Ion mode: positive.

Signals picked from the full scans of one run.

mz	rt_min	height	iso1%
466.726	0.79	2.9e2	-
124.924	0.79	2.3e2	-
298.804	0.79	1.8e2	-
978.457	0.79	1.6e2	-
291.852	0.79	1.4e2	-
296.807	0.79	4.1e2	-
382.766	0.79	3.6e2	-
334.993	0.80	1.7e2	-
418.953	0.80	1.5e2	-
251.029	0.81	1.3e3	-
181.960	0.81	7.4e2	-
112.895	0.81	4.4e2	-
448.748	0.81	1.7e2	-
222.986	0.82	1.6e3	-
213.073	0.82	8.2e2	-
224.987	0.82	2.9e2	-
185.032	0.83	1.4e3	-
296.063	0.83	5.9e2	-
176.122	0.83	3.1e2	-
174.894	0.84	3.3e2	-
310.827	0.84	2.3e2	-
446.759	0.84	2.1e2	-
104.100	0.85	6.5e2	-
147.074	0.85	5.4e2	-
258.108	0.85	3.2e2	-
130.046	0.85	5.4e2	-
148.059	0.86	3.0e2	12
214.059	0.86	1.4e2	-
159.076	0.87	1.6e2	-
455.111	0.89	2.2e2	-
175.114	0.90	1.7e2	-
263.014	0.91	2.8e2	-
458.182	0.92	9.1e2	-
116.383	0.92	4.5e2	-
531.070	0.92	3.9e2	-
117.071	0.92	3.3e2	-
577.061	0.92	2.3e2	-
148.063	0.92	1.9e2	-
796.080	0.92	1.8e2	-
280.082	0.93	1.4e3	15
344.080	0.93	1.3e3	-
298.094	0.93	8.0e2	14
539.101	0.93	7.3e2	-
721.127	0.93	4.3e2	-
804.122	0.93	2.4e2	-
741.074	0.93	2.0e2	-
103.022	0.93	1.7e2	-
346.078	0.93	1.7e2	-
783.216	0.93	1.5e2	-
182.029	0.94	9.5e2	8
136.041	0.94	5.6e2	-
461.993	0.94	5.6e2	-
318.039	0.94	3.9e2	-
118.032	0.94	3.7e2	-
244.091	0.94	2.9e2	-
424.037	0.94	2.1e2	-
482.101	0.94	2.0e2	-
384.042	0.94	1.8e2	-
774.089	0.94	1.5e2	-
336.048	0.94	1.5e2	-
820.081	0.94	1.4e2	-
383.068	0.95	3.5e2	-
664.115	0.95	2.1e2	25
261.034	0.95	1.4e2	-
499.949	0.96	2.9e2	-
453.961	0.96	2.8e2	17
182.028	1.29	7.5e2	-
344.080	1.29	6.3e2	-
382.037	1.29	3.3e2	18
477.958	1.29	2.2e2	26
396.994	1.29	2.1e2	31
118.031	1.29	2.0e2	8
899.989	1.29	1.8e2	-
731.125	1.30	1.6e2	-
130.086	1.31	2.2e2	-
118.085	1.31	1.7e2	-
308.074	1.46	2.1e3	-
309.094	1.46	6.3e2	-
179.047	1.46	4.4e2	-
615.169	1.46	1.7e2	26
615.175	1.47	1.6e2	29
310.088	1.48	3.5e2	-
233.058	1.48	1.8e2	12
664.119	1.51	1.6e2	28
482.105	1.52	3.1e2	22
332.131	1.84	5.7e2	-
307.076	1.89	5.5e2	31
613.157	1.89	3.7e2	25
484.114	1.89	2.1e2	22
308.085	1.89	1.8e2	-
132.101	1.97	2.5e2	-
121.063	2.00	1.9e2	11
164.073	2.04	3.9e2	-
116.069	2.04	2.5e2	8
148.053	2.04	2.2e2	-
149.046	2.04	1.5e2	-
132.101	2.05	2.4e2	9
180.087	2.18	2.0e2	-
538.124	2.31	1.2e3	19
539.126	2.31	3.1e2	-
226.067	2.40	6.0e2	17
209.043	2.41	2.0e2	-
210.072	2.43	5.8e2	-
164.070	2.43	2.4e2	-
192.064	2.43	1.4e2	-
166.035	2.54	3.1e2	7
522.113	2.54	1.9e2	-
310.074	2.55	6.9e2	-
328.085	2.55	4.0e2	-
461.962	2.55	2.6e2	29
118.031	2.55	2.6e2	-
380.998	2.55	2.6e2	32
148.025	2.55	2.4e2	-
432.001	2.55	1.8e2	17
120.077	2.57	5.2e2	15
158.081	2.63	1.4e2	14
158.080	2.64	1.6e2	12
369.997	2.65	1.4e2	-
125.022	2.75	1.5e2	-
192.141	2.90	2.0e2	-
191.032	3.22	1.7e2	-
188.068	3.24	3.8e2	17
205.097	3.24	2.0e2	-
158.961	3.31	1.6e2	10
414.155	3.35	2.1e3	-
862.224	3.35	1.1e3	40
415.164	3.35	5.2e2	-
416.159	3.35	3.4e2	-
253.112	3.35	3.4e2	-
381.136	3.35	2.8e2	17
254.105	3.35	2.5e2	-
907.273	3.35	2.4e2	-
184.115	3.35	1.8e2	-
548.037	3.35	1.6e2	-
207.052	3.36	1.4e3	-
369.108	3.36	1.3e3	22
202.123	3.36	5.8e2	-
817.172	3.36	5.1e2	44
498.166	3.36	4.0e2	33
208.064	3.36	3.1e2	-
942.179	3.36	1.4e2	-
130.063	3.37	4.7e2	16
502.985	3.37	2.7e2	22
422.022	3.37	1.8e2	46
249.086	3.50	1.6e2	14
279.131	3.57	2.4e2	-
277.163	3.62	3.3e2	15
741.222	3.74	1.0e3	41
773.213	3.74	3.2e2	37
595.165	3.74	3.0e2	29
433.109	3.74	1.9e2	31
440.147	3.74	1.4e2	-
208.070	3.83	4.2e2	-
790.277	3.83	3.4e2	41
441.045	3.83	3.0e2	28
386.118	3.83	3.0e2	-
226.078	3.83	2.7e2	20
826.163	3.83	2.4e2	-
800.204	3.83	2.1e2	80
409.110	3.83	1.6e2	26
207.051	3.84	1.3e3	-
664.107	3.84	4.8e2	-
635.152	3.84	4.1e2	33
607.140	3.84	4.1e2	53
665.114	3.84	3.9e2	30
404.153	3.84	3.7e2	23
827.174	3.84	3.4e2	33
440.037	3.84	3.2e2	-
795.232	3.84	3.1e2	45
387.125	3.84	2.8e2	-
224.067	3.84	1.9e2	-
425.083	3.84	1.8e2	-
549.175	3.84	1.6e2	-
175.038	3.84	1.6e2	-
673.125	3.84	1.5e2	-
487.053	3.84	1.5e2	-
411.083	3.85	2.0e2	24
399.118	3.88	7.5e2	23
237.067	3.88	6.4e2	16
160.074	3.88	4.0e2	13
532.996	3.88	1.7e2	-
193.124	3.91	3.6e2	-
404.151	3.97	6.1e2	22
225.074	3.97	4.9e2	-
208.069	3.97	1.4e2	-
757.219	3.98	2.8e3	37
441.046	3.98	1.8e2	-
207.136	4.02	3.5e2	-
113.964	4.08	1.4e2	-
1343.357	4.16	5.8e2	65
1344.359	4.16	3.6e2	44
595.164	4.26	8.7e2	33
236.180	4.34	5.7e2	-
235.554	4.34	1.7e2	-
799.340	4.46	1.4e2	-
237.067	4.46	4.0e2	17
399.118	4.46	3.9e2	27
160.074	4.46	3.8e2	14
130.065	4.46	1.5e2	14
207.137	4.55	2.0e2	14
579.167	4.60	1.4e3	32
433.109	4.60	8.5e2	24
527.173	4.87	1.4e2	-
1075.167	4.89	8.0e2	51
735.084	4.89	6.1e2	35
705.124	4.89	2.7e2	34
703.144	4.89	1.9e2	33
340.074	4.90	7.0e2	-
1415.250	4.90	4.7e2	55
698.192	4.90	4.3e2	33
1045.204	4.90	4.0e2	52
341.083	4.90	3.9e2	19
323.074	4.90	3.2e2	19
207.413	4.90	3.0e2	-
175.037	4.90	2.7e2	19
1074.161	4.90	2.7e2	-
225.076	4.90	2.3e2	16
207.478	4.90	2.3e2	-
679.149	4.90	1.6e2	60
517.132	4.90	1.5e2	26
647.121	4.90	1.4e3	32
208.071	4.90	5.7e2	18
225.075	4.90	2.3e2	16
813.155	4.91	2.5e2	40
392.041	4.91	1.4e2	-
436.176	4.92	4.8e2	25
239.090	4.92	3.6e2	-
441.134	4.92	2.6e2	-
325.055	4.92	2.2e2	-
207.055	4.97	1.3e3	-
734.077	4.97	2.5e2	-
358.110	4.98	5.3e2	18
435.022	4.98	3.1e2	-
395.004	4.98	2.6e2	-
379.041	4.98	1.5e2	-
436.023	4.99	1.5e2	31
369.115	5.74	1.7e2	22
236.112	5.90	4.8e2	19
398.163	5.90	2.9e2	-
236.110	5.91	5.0e2	18
451.075	5.91	2.4e2	28
543.206	6.33	1.4e2	-
158.961	7.74	2.7e2	-
387.174	8.91	1.4e3	30
404.204	8.91	2.4e2	31
105.070	8.91	1.7e2	11
418.219	8.96	2.6e2	-
158.961	9.84	2.0e2	-
149.022	12.82	1.4e2	-
614.480	14.09	1.4e2	35
283.280	14.88	2.2e2	20
270.277	14.92	1.6e2	25
282.273	14.98	8.5e2	-
621.266	15.15	1.1e3	39
620.258	15.15	4.3e2	-
506.464	15.17	1.4e2	-
141.983	15.18	1.5e2	-
111.015	15.27	9.0e2	-
112.015	15.27	5.2e2	-
139.988	15.27	3.1e2	-
100.508	15.27	3.0e2	-
184.985	15.27	2.4e2	-
111.521	15.27	1.9e2	-
140.995	15.27	1.4e2	-
182.962	15.28	1.4e2	-
496.471	15.33	1.6e2	-
570.465	15.33	1.4e2	-
371.099	15.37	2.7e2	-
593.275	15.38	1.4e2	45
570.471	15.39	1.5e2	-
570.460	15.42	1.4e2	-
506.463	15.42	1.4e2	-
440.359	15.43	1.5e2	-
143.961	15.44	1.6e2	-
494.465	15.50	1.6e2	-
484.382	15.51	1.7e2	-
526.429	15.52	1.4e2	-
578.564	15.55	1.4e2	-
572.471	15.58	1.7e2	-
536.510	15.59	2.4e2	-
508.479	15.59	1.9e2	-
528.416	15.59	1.6e2	-
440.370	15.63	1.7e2	-
522.495	15.64	1.9e2	-
576.544	15.64	1.5e2	-
614.485	15.64	1.4e2	-
496.477	15.64	1.9e2	-
524.511	15.66	1.8e2	-
528.418	15.70	1.8e2	-
524.508	15.71	2.0e2	45
548.514	15.73	1.8e2	-
338.339	15.73	1.4e2	33
534.497	15.74	1.8e2	-
600.506	15.74	1.5e2	-
468.413	15.75	1.6e2	-
546.493	15.75	1.4e2	-
669.289	15.75	1.4e2	53
482.433	15.76	2.0e2	-
484.384	15.76	1.9e2	-
440.364	15.76	1.7e2	-
570.467	15.78	1.7e2	-
548.507	15.80	2.0e2	-
552.539	15.80	2.2e2	-
576.543	15.80	2.0e2	-
576.539	15.81	1.9e2	-
510.493	15.81	1.9e2	-
540.538	15.81	1.5e2	-
498.395	15.81	1.4e2	-
550.526	15.82	2.3e2	55
440.359	15.82	2.0e2	-
395.219	15.82	1.7e2	-
560.507	15.82	1.6e2	-
506.463	15.82	1.5e2	-
573.471	15.83	1.4e2	-
532.477	15.84	1.6e2	-
538.527	15.85	2.4e2	42
572.468	15.85	1.9e2	-
520.477	15.85	1.5e2	-
564.540	15.85	2.4e2	-
465.407	15.85	1.4e2	-
526.528	15.86	1.4e2	-
578.558	15.87	2.0e2	-
465.399	15.87	1.7e2	-
408.927	15.87	1.4e2	30
634.621	15.87	1.4e2	-
496.476	15.88	1.8e2	-
449.375	15.88	1.6e2	-
551.518	15.88	1.5e2	-
485.382	15.88	1.4e2	43
574.520	15.89	1.5e2	-
620.607	15.89	1.4e2	-
454.380	15.90	1.6e2	-
535.483	15.91	1.4e2	-
510.490	15.92	1.9e2	-
423.356	15.92	1.4e2	-
614.504	15.93	2.2e2	-
494.454	15.93	1.4e2	-
506.459	15.93	1.4e2	-
562.524	15.95	2.0e2	-
534.487	15.95	1.7e2	-
441.368	15.95	1.4e2	-
604.573	15.96	1.7e2	-
600.505	15.96	1.7e2	-
477.406	15.96	1.5e2	-
566.557	15.97	2.1e2	-
592.578	15.97	1.7e2	-
540.541	15.97	1.6e2	-
468.403	15.98	1.8e2	-
438.375	16.00	1.5e2	-
498.402	16.00	1.4e2	-
482.425	16.01	2.0e2	-
568.570	16.01	1.5e2	-
588.539	16.01	1.4e2	-
566.561	16.02	2.2e2	-
590.556	16.02	1.8e2	-
549.494	16.03	1.4e2	-
451.392	16.04	1.5e2	-
284.294	16.05	2.5e2	-
284.291	16.06	2.2e2	-
554.555	16.06	1.8e2	38
573.469	16.06	1.6e2	-
578.556	16.07	2.4e2	-
534.488	16.07	1.7e2	-
459.354	16.07	1.4e2	47
310.307	16.07	4.9e2	26
487.384	16.07	1.6e2	-
531.411	16.08	3.1e2	-
572.461	16.08	2.1e2	-
487.380	16.08	1.5e2	-
658.513	16.08	1.5e2	-
466.411	16.08	1.5e2	-
473.369	16.08	1.5e2	-
551.512	16.08	1.4e2	-
447.359	16.09	1.8e2	-
463.391	16.09	1.6e2	-
465.405	16.09	1.5e2	-
454.386	16.10	1.9e2	-
594.587	16.10	1.8e2	44
477.403	16.10	1.5e2	-
548.510	16.11	2.1e2	-
445.332	16.12	1.6e2	-
602.552	16.12	1.5e2	-
620.599	16.13	1.4e2	-
592.572	16.13	1.9e2	-
548.504	16.13	1.7e2	-
614.503	16.15	2.1e2	63
496.477	16.15	1.5e2	37
475.391	16.15	1.5e2	-
461.374	16.16	1.4e2	-
600.504	16.17	1.6e2	-
445.329	16.18	1.9e2	-
538.521	16.18	1.9e2	-
423.355	16.18	1.5e2	-
586.486	16.18	1.5e2	-
529.422	16.19	1.5e2	-
468.407	16.20	1.8e2	-
435.361	16.21	1.5e2	-
522.497	16.21	1.5e2	-
482.418	16.22	2.0e2	-
572.445	16.22	1.5e2	-
